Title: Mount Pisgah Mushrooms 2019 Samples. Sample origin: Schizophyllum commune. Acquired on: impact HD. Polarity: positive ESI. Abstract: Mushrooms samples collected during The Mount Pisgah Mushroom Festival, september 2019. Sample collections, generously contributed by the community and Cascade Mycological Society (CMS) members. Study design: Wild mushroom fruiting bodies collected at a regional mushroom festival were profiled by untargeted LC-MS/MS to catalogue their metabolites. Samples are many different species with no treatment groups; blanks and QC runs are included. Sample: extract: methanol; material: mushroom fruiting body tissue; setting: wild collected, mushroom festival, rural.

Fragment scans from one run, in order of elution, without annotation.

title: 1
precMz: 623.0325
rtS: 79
Mz: [289.932,331.943,351.953,393.963,413.970,415.967,455.983,457.980,475.989,477.987,478.980,540.004,541.006,558.016,623.031]
height: [48,97,41,200,97,111,154,62,196,324,41,813,77,280,999]

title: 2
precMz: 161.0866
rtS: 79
Mz: [91.026,103.028,115.029,116.028,117.044,118.041,127.029,128.028,142.043,143.050,144.058,145.063,155.039]
height: [85,33,232,51,324,38,65,28,50,556,999,92,138]

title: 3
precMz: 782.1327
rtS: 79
Mz: [143.050,144.058,145.061,161.086,622.031,623.033]
height: [21,999,122,163,153,22]

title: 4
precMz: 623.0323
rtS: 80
Mz: [289.932,331.945,351.950,393.964,413.968,415.966,455.983,457.979,475.991,477.987,540.004,541.005,558.015,623.032]
height: [45,93,52,155,114,99,131,52,153,344,803,106,293,999]

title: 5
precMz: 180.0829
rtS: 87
Mz: [91.027,93.042,95.024,103.028,104.030,105.008,120.056,121.003,121.039,121.059,163.016]
height: [56,49,37,493,50,22,999,64,70,112,20]

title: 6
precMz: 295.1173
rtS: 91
Mz: [83.057,84.016,93.042,102.029,103.027,107.023,120.056,121.039,121.059,131.026,135.094,144.062,149.038,166.065,186.072,214.068,232.082,233.083]
height: [28,182,34,35,71,55,999,88,71,61,26,39,32,178,182,27,109,39]

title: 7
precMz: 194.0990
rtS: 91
Mz: [79.025,95.017,103.028,105.019,105.044,106.045,107.022,118.040,135.020]
height: [106,32,108,58,999,76,98,37,108]

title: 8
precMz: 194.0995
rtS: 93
Mz: [77.008,79.025,95.020,103.028,105.018,105.043,106.047,107.022,135.018]
height: [51,108,45,115,52,999,57,28,30]

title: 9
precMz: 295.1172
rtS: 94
Mz: [84.016,120.055,121.043,144.059,166.066,186.070,232.082]
height: [111,999,179,98,236,95,55]

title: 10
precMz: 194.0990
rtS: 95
Mz: [77.009,79.024,95.022,103.027,105.017,105.043,106.047,118.924,122.040,135.019]
height: [54,139,59,251,37,999,48,21,24,80]

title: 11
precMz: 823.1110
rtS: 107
Mz: [199.079,201.055,202.066,203.014,203.069,574.812,644.011,645.020]
height: [45,47,999,47,248,37,540,57]

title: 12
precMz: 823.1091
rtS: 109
Mz: [199.075,201.058,202.066,203.069,204.075,220.080,622.022,644.010,645.009]
height: [41,52,999,195,38,48,49,467,79]

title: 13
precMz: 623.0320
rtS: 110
Mz: [269.927,289.933,331.944,351.951,393.963,413.969,415.966,455.984,457.979,475.990,477.985,540.004,541.005,558.015,623.033]
height: [41,62,111,67,183,138,117,145,48,142,267,846,99,292,999]

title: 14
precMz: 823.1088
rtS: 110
Mz: [201.056,202.065,203.068,644.008,645.019,646.010]
height: [62,999,105,622,49,43]

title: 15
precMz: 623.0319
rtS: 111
Mz: [289.931,331.943,351.950,393.963,413.972,415.967,455.982,457.980,475.990,477.985,540.004,541.005,558.015,623.032]
height: [63,88,70,174,113,108,157,41,197,317,878,85,257,999]

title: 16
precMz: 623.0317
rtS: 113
Mz: [289.931,331.944,351.951,393.963,395.960,413.971,415.966,455.982,457.978,475.988,477.985,540.004,541.009,558.015,623.032]
height: [55,82,66,167,47,101,114,143,69,183,278,852,71,254,999]

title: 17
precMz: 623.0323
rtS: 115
Mz: [269.924,289.931,331.944,351.951,353.943,393.964,413.971,415.966,455.983,475.989,477.986,540.005,541.007,558.015,623.032]
height: [41,48,94,80,41,169,120,114,162,193,314,853,74,304,999]

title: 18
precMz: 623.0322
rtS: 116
Mz: [289.933,331.944,351.950,353.947,373.956,393.963,413.969,415.966,455.983,457.978,475.990,477.987,478.990,540.004,541.007,558.016,623.032]
height: [47,79,81,41,44,166,85,103,149,56,189,336,40,871,89,275,999]

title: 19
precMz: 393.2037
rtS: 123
Mz: [223.090,280.927,328.490,393.202]
height: [94,42,49,999]

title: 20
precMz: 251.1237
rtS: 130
Mz: [84.015,103.027,105.043,106.046,122.071,145.080,149.047,182.929,234.098]
height: [196,44,999,121,149,41,42,37,217]

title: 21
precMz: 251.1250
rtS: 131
Mz: [77.008,79.026,84.015,103.029,105.043,106.047,119.060,122.075,130.979,152.937,156.961,205.117,234.096]
height: [24,24,182,40,999,67,31,39,47,24,25,25,149]

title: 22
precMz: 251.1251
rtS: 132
Mz: [84.016,105.044,106.047,144.004,156.961,234.095]
height: [321,999,101,56,49,177]

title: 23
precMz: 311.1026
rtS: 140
Mz: [105.045,129.046,133.077,142.055,143.064,145.079,155.064,157.080,158.053,158.082,159.095,173.076,175.092,183.062,185.077,201.072,229.068,231.083]
height: [159,118,74,410,138,900,161,999,70,125,121,668,187,199,347,209,117,77]

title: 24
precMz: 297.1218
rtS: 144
Mz: [105.043,128.038,129.046,131.062,141.047,142.055,143.062,144.070,145.079,154.056,156.072,157.080,159.096,169.081,171.097,185.077,187.093,215.090]
height: [237,172,238,306,181,496,554,201,183,160,328,804,999,608,250,128,227,140]

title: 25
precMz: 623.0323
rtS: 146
Mz: [289.932,331.944,351.954,353.946,393.965,395.961,413.971,415.967,455.985,457.976,475.990,477.987,540.004,541.009,558.014,623.032]
height: [57,78,68,42,214,38,122,130,155,59,176,297,884,79,277,999]

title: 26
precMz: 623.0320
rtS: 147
Mz: [269.923,289.931,331.945,351.950,353.947,393.962,395.959,413.972,415.966,455.983,457.977,475.988,477.987,478.984,540.004,541.004,558.014,623.032]
height: [46,61,118,92,52,224,45,166,125,206,58,241,394,46,960,115,354,999]

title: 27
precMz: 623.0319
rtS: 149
Mz: [289.931,331.944,351.952,393.962,395.961,413.969,415.967,455.983,457.976,475.989,477.985,540.004,541.004,558.015,623.032]
height: [53,99,70,215,44,123,104,180,49,166,326,948,90,295,999]

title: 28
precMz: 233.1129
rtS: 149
Mz: [115.030,117.045,118.036,119.062,122.987,132.055,143.053,144.059,145.060,155.063]
height: [36,141,26,25,30,27,103,999,73,28]

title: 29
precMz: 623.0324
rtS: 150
Mz: [289.933,331.944,351.951,393.964,413.972,415.966,455.983,457.979,475.989,477.986,478.984,540.004,541.008,558.014,623.032]
height: [56,77,54,153,109,113,147,42,174,294,42,843,85,272,999]

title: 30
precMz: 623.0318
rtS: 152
Mz: [269.925,289.933,329.950,331.944,351.950,353.947,393.963,395.962,413.972,415.967,455.983,457.978,475.991,477.985,540.004,541.005,558.016,623.031]
height: [41,50,46,85,58,49,197,42,121,123,186,67,211,365,991,91,318,999]

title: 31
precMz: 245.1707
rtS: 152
Mz: [77.011,86.067,103.029,105.015,105.043,106.047,124.016,137.023,146.037,187.057,201.073,228.086,229.088]
height: [111,85,102,49,999,118,53,61,46,77,59,568,109]

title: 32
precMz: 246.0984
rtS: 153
Mz: [70.034,96.016,103.026,105.022,105.044,106.047,110.034,121.074,137.023,144.061,156.117,211.059,228.086,229.084]
height: [46,44,65,67,999,117,50,53,79,44,46,67,586,44]

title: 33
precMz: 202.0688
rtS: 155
Mz: [115.029,116.036,117.032,132.058,132.943,142.043,143.050,144.022,144.052,145.029,146.033,158.075,158.948,160.055,161.058,170.040,176.961,194.974]
height: [263,60,176,57,24,289,489,421,25,392,29,32,32,999,111,163,36,24]

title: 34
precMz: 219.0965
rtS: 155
Mz: [115.029,117.032,118.039,130.042,132.057,133.061,142.042,143.050,144.022,145.030,159.070,160.055,161.059,170.040,202.069]
height: [54,90,20,104,274,23,107,193,100,180,155,999,80,130,36]

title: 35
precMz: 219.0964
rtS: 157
Mz: [98.947,105.041,115.031,117.033,129.045,130.041,130.975,132.058,142.042,143.050,144.019,145.030,159.070,160.053,160.998,161.058,170.041,177.048]
height: [49,48,78,110,43,94,71,345,86,238,43,290,169,999,51,98,184,42]

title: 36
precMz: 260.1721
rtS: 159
Mz: [85.000,130.980,139.028,144.080,148.989,201.097,260.171]
height: [999,116,55,78,92,61,143]

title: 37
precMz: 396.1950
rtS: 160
Mz: [72.050,105.044,118.061,143.063,145.079,156.072,157.079,159.096,169.080,171.098,185.078,187.092,197.079,199.094,215.091,217.106,235.118,279.110]
height: [257,247,216,740,202,360,322,797,849,380,365,498,286,999,518,221,247,341]

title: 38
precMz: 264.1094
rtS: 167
Mz: [91.025,97.003,103.026,105.044,106.046,108.060,120.058,134.036,136.039,147.023,150.069,156.073,162.072,171.095,173.077,199.096,218.102,220.086]
height: [46,91,75,999,47,44,39,79,51,56,79,42,56,49,93,73,310,109]

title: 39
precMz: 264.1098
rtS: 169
Mz: [77.009,79.026,97.001,103.027,105.017,105.044,106.044,120.056,121.042,131.024,132.060,134.073,143.012,150.069,162.070,182.079,199.097,218.101]
height: [37,27,69,46,32,999,26,29,31,24,35,63,24,117,40,31,26,309]

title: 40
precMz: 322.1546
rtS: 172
Mz: [144.058,159.096,161.110,173.079,189.107,200.094,210.097,212.127,215.113,217.105,230.137,231.144,232.152,242.136,260.150,261.151,276.147,304.143]
height: [167,54,69,37,46,52,40,60,57,85,999,151,157,67,854,208,254,161]

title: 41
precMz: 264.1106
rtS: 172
Mz: [79.024,97.002,102.029,105.043,106.045,136.038,144.057,150.071,161.075,218.101,248.134]
height: [103,78,51,999,101,190,53,85,51,257,53]

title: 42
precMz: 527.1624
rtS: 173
Mz: [81.004,86.032,99.017,100.022,109.002,127.015,128.018,280.059,284.058,296.035,324.054,364.072,378.077,440.094,464.143]
height: [32,39,520,35,91,999,80,25,20,23,23,20,24,25,32]

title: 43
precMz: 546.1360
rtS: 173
Mz: [281.043,288.056,299.059,307.051,311.056,315.056,318.049,335.080,336.062,342.068,349.080,355.072,357.075,524.143,524.638,537.131,537.635,546.135]
height: [46,46,48,88,56,78,49,75,55,48,54,47,99,68,47,114,65,999]

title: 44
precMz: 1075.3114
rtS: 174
Mz: [797.246,798.236,931.272,943.255,1031.318,1032.323,1037.328,1053.335,1054.335,1055.336,1056.343,1057.307,1058.315,1072.306,1072.803,1073.317,1073.797,1075.312]
height: [10,8,7,6,32,16,6,23,34,15,9,24,13,50,50,92,7,999]

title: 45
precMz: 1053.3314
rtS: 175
Mz: [538.133,539.139,566.130,567.128,623.151,624.160,710.187,797.218,798.222,927.298,928.295,1017.318,1025.329,1026.347,1035.322,1036.316,1051.334,1053.328]
height: [79,56,335,72,90,55,133,307,105,175,60,50,70,48,128,62,58,999]

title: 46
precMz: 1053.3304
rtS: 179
Mz: [538.141,541.106,566.131,710.192,797.224,814.269,879.276,909.294,910.315,925.313,926.300,927.296,928.297,929.299,1035.305,1036.312,1051.326,1053.328]
height: [32,27,120,44,46,45,67,68,31,27,65,999,378,133,28,33,55,382]

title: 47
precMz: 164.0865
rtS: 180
Mz: [77.008,79.025,95.022,103.027,105.018,105.043,106.047]
height: [103,156,51,238,82,999,68]

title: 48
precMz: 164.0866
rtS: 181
Mz: [79.025,82.952,84.930,91.028,95.021,100.027,103.028,105.043,120.056,124.066]
height: [153,53,154,88,104,59,496,999,74,52]

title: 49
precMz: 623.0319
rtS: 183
Mz: [269.924,289.931,290.917,331.944,351.950,373.961,393.964,395.958,413.970,415.966,455.982,457.979,475.990,477.986,540.004,541.007,558.015,623.031]
height: [56,74,42,110,84,43,243,46,138,119,177,69,233,333,975,104,324,999]

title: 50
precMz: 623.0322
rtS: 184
Mz: [269.922,289.931,290.915,331.945,333.942,351.951,353.946,393.963,413.969,415.967,455.983,457.980,475.991,477.985,540.004,541.008,558.015,623.032]
height: [42,72,50,120,38,89,42,198,126,130,212,61,217,414,973,96,322,999]

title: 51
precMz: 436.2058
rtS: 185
Mz: [84.016,99.054,127.087,129.043,130.026,143.989,159.063,160.067,161.079,162.001,163.006,179.031,180.035,184.097,202.111,233.044,287.131,359.152]
height: [42,60,71,56,72,170,999,67,64,331,41,163,73,59,106,128,256,140]

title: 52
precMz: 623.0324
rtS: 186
Mz: [289.931,331.945,351.951,353.950,393.964,413.970,415.966,455.983,457.977,475.991,477.987,540.005,541.005,558.015,623.032]
height: [74,102,73,56,193,135,110,149,55,200,311,956,92,268,999]

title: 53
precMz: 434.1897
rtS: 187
Mz: [75.990,84.015,99.055,109.077,115.989,126.102,127.087,129.040,130.026,143.987,159.063,160.065,162.000,179.029,202.110,233.044,287.130,359.152]
height: [47,50,45,43,39,37,151,67,122,34,999,65,240,263,189,74,331,99]

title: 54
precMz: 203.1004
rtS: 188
Mz: [115.029,117.044,143.051,144.058,145.062,155.039]
height: [33,122,143,999,69,48]

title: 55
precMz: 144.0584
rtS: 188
Mz: [89.008,90.019,91.025,102.017,103.025,103.981,105.019,115.029,116.033,117.033,118.036,127.028,128.026,129.026,141.034,142.043,144.058]
height: [37,47,170,36,51,28,32,554,144,339,99,119,310,71,56,140,999]

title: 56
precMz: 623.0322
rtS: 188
Mz: [289.931,331.944,351.952,393.962,413.971,415.967,455.983,457.978,475.990,477.985,540.004,541.008,558.015,623.032]
height: [43,76,60,156,90,85,147,55,150,290,863,96,283,999]

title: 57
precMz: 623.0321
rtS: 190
Mz: [289.932,290.916,331.944,351.952,393.964,413.971,415.967,455.984,457.979,475.990,477.986,540.004,541.007,558.016,623.031]
height: [52,39,82,54,159,103,111,143,44,155,279,865,78,252,999]

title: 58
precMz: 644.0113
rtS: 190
Mz: [257.102,258.105,289.131,290.132,301.093,302.098,311.117,319.102,333.120,334.122,337.196,351.135,402.182,493.195,602.027,644.016]
height: [92,41,999,120,579,139,37,78,733,121,27,77,36,25,29,218]

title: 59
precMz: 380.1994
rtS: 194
Mz: [72.050,117.044,118.061,131.062,143.063,145.078,156.072,157.079,158.088,169.080,171.097,173.112,199.094,201.110,202.114,217.105,219.121,263.113]
height: [175,128,203,179,229,197,151,134,136,131,824,330,505,999,144,470,198,307]

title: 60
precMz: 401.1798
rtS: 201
Mz: [98.962,115.939,147.058,161.073,184.074,315.098,319.178,324.150,325.160,329.153,336.190,355.126,356.177,357.182,364.189,382.200,383.196,401.179]
height: [30,29,34,64,45,32,38,37,36,31,71,36,143,49,31,44,30,999]

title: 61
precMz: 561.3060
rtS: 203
Mz: [95.033,139.025,154.112,155.114,198.106,199.111,334.167,346.170,364.182,365.184]
height: [166,27,653,69,999,106,67,36,673,206]

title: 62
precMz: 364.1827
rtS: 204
Mz: [103.029,170.075,173.063,185.101,186.107,198.110,216.119,276.127,288.161,292.120,304.123,321.128,322.129,334.169,335.184,336.185,346.172,364.181]
height: [111,113,303,116,123,224,114,121,189,98,169,157,160,966,145,90,308,999]

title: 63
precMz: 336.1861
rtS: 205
Mz: [105.043,126.000,144.056,244.105,277.131,288.187,316.192,321.157,336.186]
height: [157,54,30,30,49,30,46,34,999]

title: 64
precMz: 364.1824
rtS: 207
Mz: [72.051,73.055,86.068,133.079,143.064,156.071,171.099,199.094,200.099,231.088,235.118,306.175,334.189,335.198,336.188,337.189,348.206,364.183]
height: [632,62,315,51,51,101,77,999,105,52,106,88,603,92,197,52,95,220]

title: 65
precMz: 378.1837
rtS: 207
Mz: [72.050,105.045,133.041,135.057,143.063,147.022,147.057,156.072,161.038,171.097,172.102,175.057,187.092,189.109,199.094,217.105,218.108,378.183]
height: [788,108,89,166,91,135,75,231,81,385,87,62,67,122,342,999,137,150]

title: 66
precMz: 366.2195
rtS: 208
Mz: [72.050,73.053,143.063,156.073,171.097,199.094,200.097,217.106,235.118,334.191,335.195]
height: [999,40,31,52,36,707,103,42,37,239,21]

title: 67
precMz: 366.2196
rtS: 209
Mz: [72.050,73.054,86.067,129.048,143.064,156.069,161.039,161.076,171.099,199.094,200.098,217.107,288.176,334.191,336.186,337.193,348.203,364.187]
height: [999,73,86,48,35,38,37,32,75,719,106,102,36,231,71,40,37,54]

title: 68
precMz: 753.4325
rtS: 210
Mz: [217.067,218.060,220.922,289.128,290.132,301.093,307.137,373.090,388.202,422.165,438.176,441.078,445.156,459.143,475.658,487.248]
height: [64,76,45,999,152,51,55,66,341,67,85,109,51,55,45,55]

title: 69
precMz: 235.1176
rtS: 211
Mz: [91.026,105.043,119.024,119.061,128.038,129.046,131.061,133.041,141.047,142.054,143.063,145.079,156.072,161.039,161.076,171.096,189.109,199.094]
height: [175,935,117,160,234,246,151,527,214,128,304,111,591,999,105,288,159,299]

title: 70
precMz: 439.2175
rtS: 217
Mz: [130.042,132.057,142.042,146.038,159.071,160.074,170.040,171.043,188.052,199.094,217.106,358.172,376.183,404.179,405.181]
height: [89,203,48,31,999,134,239,31,74,75,27,20,29,96,27]

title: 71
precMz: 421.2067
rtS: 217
Mz: [130.042,132.058,133.042,133.062,142.044,143.050,144.057,146.038,159.071,160.075,170.040,171.046,171.096,188.053,199.095,217.104,403.190,404.182]
height: [108,209,65,40,91,34,44,66,999,118,456,49,38,126,56,40,54,53]

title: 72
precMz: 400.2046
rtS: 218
Mz: [120.056,144.055,259.132,311.146,315.103,323.145,325.158,339.179,341.156,342.164,345.151,355.169,356.143,356.181,357.187,358.190,369.153,373.183]
height: [999,95,85,120,219,124,150,136,168,108,79,191,83,602,517,137,93,94]

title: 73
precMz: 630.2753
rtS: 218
Mz: [127.008,184.071,185.076,186.087,187.090,188.083,230.080,401.180,402.182,465.207,509.198,510.201,586.284,587.286,588.288]
height: [92,219,34,999,125,39,130,109,40,32,61,23,168,62,24]

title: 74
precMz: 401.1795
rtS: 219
Mz: [103.027,120.056,121.060,199.094,259.130,311.139,323.147,325.164,328.179,335.172,342.159,355.164,356.178,357.183,358.140,358.189,369.151,401.179]
height: [53,499,45,29,21,20,20,31,21,22,21,21,61,135,25,38,24,999]
